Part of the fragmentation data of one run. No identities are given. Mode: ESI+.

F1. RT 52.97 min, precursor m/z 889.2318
{804.7429, 100};{703.7308, 75};{807.6593, 73};{871.7291, 60};{870.7074, 50}
{829.7367, 48};{830.6189, 41};{831.6843, 38};{828.6141, 37};{806.5819, 36}
{704.6367, 30};{629.4073, 26};{504.4705, 25};{566.2812, 23};{628.6415, 20}
{826.0945, 19};{429.1740, 19};{706.7456, 15}

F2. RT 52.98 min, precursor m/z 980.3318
{962.2443, 100};{429.1192, 76};{962.9529, 42};{281.1512, 37};{936.8833, 30}
{493.6960, 28};{341.0610, 26};{921.5121, 26};{781.6968, 21};{881.9945, 19}
{503.0473, 19};{355.0735, 18};{565.2991, 17};{415.1006, 16};{914.7128, 16}
{963.5663, 16};{724.5162, 15};{913.9716, 15}

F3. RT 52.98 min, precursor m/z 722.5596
{184.0730, 100};{185.0767, 23};{186.0776, 11};{146.9816, 4};{124.9998, 3}

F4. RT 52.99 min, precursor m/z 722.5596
{184.0258, 100};{185.0249, 28};{598.5548, 24};{186.0257, 13};{362.2509, 9}
{364.2277, 5};{704.5742, 3};{597.6056, 2}

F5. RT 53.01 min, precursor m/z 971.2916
{955.2708, 100};{807.7314, 84};{953.9492, 81};{733.1243, 70};{448.1839, 68}
{823.2058, 60};{853.7399, 58};{433.8700, 56};{355.0309, 54};{952.8992, 45}
{883.9342, 43};{927.9310, 43};{675.0989, 36};{681.4781, 35};{440.2687, 32}
{782.5771, 28};{691.6190, 28};{697.6672, 23}

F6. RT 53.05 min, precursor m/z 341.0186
{341.0180, 100};{324.9870, 38};{91.0575, 1}

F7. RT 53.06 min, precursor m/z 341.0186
{324.9881, 100};{341.0201, 61};{323.2223, 5};{73.0630, 4};{322.2672, 2}

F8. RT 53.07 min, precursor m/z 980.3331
{964.8854, 100};{505.2213, 57};{393.3604, 48};{963.8102, 48};{281.0488, 40}
{965.9916, 34};{647.6204, 33};{429.3243, 32};{678.4336, 31};{938.4905, 30}
{696.8051, 29};{430.1911, 28};{551.5884, 27};{447.4853, 26};{770.9102, 25}
{503.2993, 23};{657.3984, 23};{883.6704, 23}

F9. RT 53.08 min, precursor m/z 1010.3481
{951.7559, 100};{992.8590, 69};{952.7340, 63};{623.0401, 58};{979.1760, 46}
{766.5399, 44};{628.2631, 43};{949.6359, 38};{937.7469, 37};{721.4778, 37}
{380.4320, 37};{994.1403, 35};{974.9740, 35};{543.9819, 33};{932.8219, 32}
{355.0952, 31};{950.6984, 30};{968.3887, 29}

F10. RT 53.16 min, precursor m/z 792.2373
{184.0014, 100};{651.5825, 56};{650.5707, 28};{185.0137, 16};{606.6129, 9}
{551.3807, 9};{550.3715, 5};{612.7365, 4};{605.6367, 2};{649.5870, 2}
{264.2061, 2}

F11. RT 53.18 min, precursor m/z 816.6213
{631.6019, 100};{675.6041, 63};{758.6023, 42};{184.0142, 24};{798.6514, 12}
{630.6329, 8};{629.6522, 5};{579.1202, 5};{757.5602, 4};{674.9695, 3}
{773.4806, 3};{185.0559, 3};{632.5458, 2};{797.8701, 2}

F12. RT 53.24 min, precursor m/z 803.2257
{744.6433, 100};{184.0270, 96};{784.6490, 67};{785.6674, 55};{743.5640, 41}
{661.5869, 30};{618.6481, 21};{759.5942, 20};{679.6049, 19};{548.3317, 19}
{677.5818, 16};{617.4613, 15};{382.2637, 14};{604.6924, 13};{770.5587, 13}
{662.7689, 12};{745.6412, 12};{564.1432, 11}

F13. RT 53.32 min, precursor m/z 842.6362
{657.6246, 100};{783.5641, 23};{701.5997, 19};{656.6364, 13};{824.6610, 11}
{655.6729, 8};{184.0539, 8};{782.4885, 4};{659.6290, 4};{784.5902, 4}
{306.0074, 3};{744.6478, 2};{658.5079, 2}

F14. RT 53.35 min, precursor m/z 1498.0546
{792.1938, 100};{808.8832, 53};{706.6394, 34};{790.7461, 26};{890.7899, 26}
{707.7214, 24};{364.1612, 18};{746.7223, 18};{807.5833, 16};{732.7662, 15}
{690.4225, 15};{708.6306, 14};{899.4990, 13};{740.6010, 13};{728.8323, 12}
{736.7412, 10};{1264.1566, 10};{873.9021, 10}

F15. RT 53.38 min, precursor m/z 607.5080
{551.3424, 100};{279.2367, 56};{495.3599, 11};{589.5142, 10};{590.4955, 4}
{267.3225, 3};{309.2516, 3};{552.3364, 3};{261.1957, 2};{185.1957, 2}
{549.4112, 2}

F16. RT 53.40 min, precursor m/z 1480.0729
{759.7595, 100};{721.6353, 88};{760.6984, 66};{758.6063, 66};{720.6016, 34}
{773.7774, 21};{790.7676, 19};{734.6660, 19};{774.7662, 17};{722.6853, 17}
{735.6488, 12};{1420.8425, 12};{943.8356, 10};{942.7009, 9};{1172.8325, 9}
{704.6924, 9};{807.8044, 8};{742.9572, 8}

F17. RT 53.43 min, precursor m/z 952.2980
{429.1226, 100};{355.0323, 60};{445.0678, 34};{889.1594, 32};{341.1043, 19}
{371.0117, 19};{503.1063, 13};{888.2048, 10};{281.0494, 7};{667.4186, 6}
{519.3423, 6};{934.8015, 5};{267.1428, 4};{577.2053, 4};{891.9658, 4}
{356.7981, 4};{463.2306, 3};{806.6548, 3}

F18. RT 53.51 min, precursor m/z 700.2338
{371.1005, 100};{445.1092, 99};{355.0395, 41};{429.1725, 24};{222.9813, 17}
{519.1158, 16};{682.6442, 7};{297.0554, 7};{281.1127, 6};{206.9182, 5}
{266.9604, 4};{559.5665, 4};{593.1288, 4};{681.7589, 3};{364.1996, 3}
{503.1117, 3};{184.1122, 2};{623.1902, 2}

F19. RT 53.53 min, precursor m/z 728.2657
{629.6039, 100};{669.5331, 69};{630.5739, 66};{487.2993, 32};{668.6671, 13}
{488.2854, 12};{545.5537, 10};{547.5934, 8};{607.5768, 7};{371.1124, 7}
{445.1543, 5};{608.6814, 5};{710.6547, 3};{565.6118, 3};{548.7194, 3}
{355.0979, 3};{184.0424, 2};{279.2809, 2}

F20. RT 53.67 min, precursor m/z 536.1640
{299.0617, 100};{281.0511, 83};{149.0448, 58};{415.0367, 48};{344.9763, 24}
{359.0286, 17};{221.0842, 13};{167.0553, 12};{341.0179, 11};{223.0634, 11}
{326.9654, 7};{239.0947, 6};{147.0656, 5};{225.0427, 4};{355.0695, 3}
{503.1074, 2}

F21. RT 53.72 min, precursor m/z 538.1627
{301.0588, 100};{149.0448, 86};{299.0616, 82};{417.0348, 80};{283.0483, 73}
{281.0511, 69};{300.0620, 36};{282.0514, 30};{346.9740, 29};{151.0415, 24}
{361.0258, 21};{167.0553, 17};{221.0841, 14};{343.0160, 14};{223.0648, 13}
{416.0368, 11};{150.0437, 11};{344.9761, 10}

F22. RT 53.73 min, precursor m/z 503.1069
{149.0448, 100};{299.0618, 75};{281.0511, 60};{344.9763, 39};{415.0364, 37}
{221.0841, 20};{359.0279, 18};{167.0553, 18};{341.0176, 12};{326.9657, 12}
{147.0656, 9};{239.0947, 8};{264.2689, 7};{362.2803, 2}

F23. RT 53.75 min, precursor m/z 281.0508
{281.0513, 100};{265.0198, 13};{266.9990, 2}

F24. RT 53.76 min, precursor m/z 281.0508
{263.1595, 100};{238.9392, 13};{221.0575, 10};{223.1934, 9};{137.1446, 7}
{253.1625, 6};{155.1409, 5};{171.1741, 5};{163.1373, 4};{183.1295, 4}
{206.0601, 4};{266.8890, 3};{193.0804, 3};{124.0748, 3};{167.2011, 3}
{139.1570, 3};{265.0627, 3};{177.2169, 3}

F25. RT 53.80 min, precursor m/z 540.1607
{301.0587, 100};{283.0480, 82};{419.0320, 67};{149.0447, 64};{151.0414, 45}
{303.0560, 43};{302.0591, 35};{285.0457, 29};{299.0611, 27};{284.0487, 24}
{281.0509, 24};{417.0342, 22};{300.0616, 22};{418.0347, 21};{282.0514, 20}
{346.9735, 20};{348.9712, 17};{150.0437, 17}

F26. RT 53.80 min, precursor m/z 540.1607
{523.1076, 100};{507.1404, 36};{283.0444, 12};{284.0589, 5};{285.0462, 5}
{523.7207, 4};{506.3090, 3};{282.0368, 3};{281.0539, 2}

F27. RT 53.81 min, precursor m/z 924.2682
{889.2898, 100};{906.8340, 85};{429.0653, 51};{864.7500, 39};{445.1237, 29}
{371.1446, 26};{906.0292, 24};{355.1169, 22};{865.6619, 22};{697.2084, 16}
{831.6088, 15};{318.3287, 13};{488.3315, 13};{762.2722, 12};{739.7625, 12}
{907.7638, 12};{283.0520, 11};{627.5552, 11}

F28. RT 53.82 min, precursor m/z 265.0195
{247.2942, 100};{219.2003, 16};{246.2789, 12};{248.1704, 11};{125.0483, 7}
{223.1887, 7};{249.1284, 6};{237.2011, 6};{181.1013, 5};{177.1908, 5}
{194.9272, 5};{208.2224, 4};{193.1432, 3};{152.0534, 3};{85.0268, 3}
{205.1280, 3};{229.2043, 3};{165.1384, 2}

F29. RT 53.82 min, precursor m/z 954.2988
{429.0866, 100};{431.1798, 96};{936.8228, 61};{445.2615, 60};{355.1544, 59}
{891.4453, 58};{371.9283, 43};{520.4550, 37};{356.0409, 35};{267.0741, 35}
{612.7008, 32};{430.0944, 31};{792.5150, 30};{357.1533, 27};{503.2669, 27}
{652.0177, 26};{447.1354, 26};{343.1055, 26}

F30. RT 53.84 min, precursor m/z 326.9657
{326.9651, 100};{98.9843, 2};{311.9411, 2};{296.9165, 1}

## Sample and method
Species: Mus musculus
Instrument: LTQ Orbitrap Velos Pro
Study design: Lipidomics of mouse lung after infection with wild-type or mutant H7N9 influenza virus, compared with mock inoculation. Lungs were collected at 1, 2, 4 and 7 days after infection with about 5 biological replicates per group.
Method: lipidomics LC-MS/MS positive mode, LTQ Orbitrap Velos Pro
Treatment: mock inoculation (PBS)
Time: 7 days
Material: lung
Data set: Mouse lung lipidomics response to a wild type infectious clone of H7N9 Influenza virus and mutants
